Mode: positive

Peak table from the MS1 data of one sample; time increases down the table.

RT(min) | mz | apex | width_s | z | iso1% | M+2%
10.30 | 103.966 | 7.1e0 | 20 | - | - | -
10.32 | 209.202 | 2.1e1 | 10 | - | - | -
10.32 | 164.995 | 5.1e0 | 7 | - | - | -
10.34 | 111.528 | 1.6e1 | 5 | - | - | -
10.34 | 128.964 | 1.4e1 | 13 | - | - | -
10.34 | 224.001 | 1.0e1 | 8 | - | - | -
10.34 | 112.526 | 1.0e1 | 10 | - | - | -
10.34 | 113.023 | 9.1e0 | 20 | - | - | -
10.34 | 110.023 | 8.0e0 | 8 | - | - | -
10.34 | 127.123 | 4.1e0 | 7 | - | - | -
10.36 | 143.004 | 1.7e1 | 6 | - | - | -
10.36 | 153.970 | 1.5e1 | 6 | - | - | -
10.36 | 253.878 | 5.1e0 | 8 | - | - | -
10.37 | 119.965 | 1.5e1 | 18 | - | - | -
10.37 | 153.138 | 1.2e1 | 5 | - | - | -
10.37 | 109.978 | 1.1e1 | 16 | - | - | -
10.37 | 110.987 | 7.1e0 | 9 | - | - | -
10.37 | 174.965 | 6.1e0 | 7 | - | - | -
10.39 | 106.913 | 6.5e0 | 9 | - | - | -
10.39 | 108.912 | 6.1e0 | 36 | - | - | -
10.41 | 124.964 | 1.1e1 | 10 | - | - | -
10.42 | 144.992 | 6.8e0 | 9 | - | - | -
10.44 | 131.977 | 6.1e0 | 4 | - | - | -
10.44 | 361.797 | 4.1e0 | 8 | - | - | -
10.46 | 187.935 | 2.5e1 | 15 | - | - | -
10.46 | 124.969 | 1.2e1 | 10 | - | - | -
10.46 | 301.867 | 7.1e0 | 6 | - | - | -
10.49 | 128.961 | 1.3e1 | 16 | - | - | -
10.51 | 135.976 | 1.4e1 | 12 | - | - | -
10.53 | 125.975 | 2.7e1 | 32 | - | - | -
10.53 | 100.475 | 6.9e0 | 11 | - | - | -
10.54 | 189.937 | 1.3e1 | 4 | - | - | -
10.54 | 116.979 | 1.1e1 | 5 | - | - | -
10.54 | 108.521 | 1.0e1 | 15 | - | - | -
10.54 | 101.075 | 1.0e1 | 12 | - | - | -
10.56 | 147.942 | 1.3e1 | 6 | - | - | -
10.56 | 111.982 | 7.1e0 | 15 | - | - | -
10.56 | 106.914 | 4.1e0 | 8 | - | - | -
10.58 | 158.014 | 9.9e0 | 15 | - | - | -
10.58 | 244.906 | 7.1e0 | 6 | - | - | -
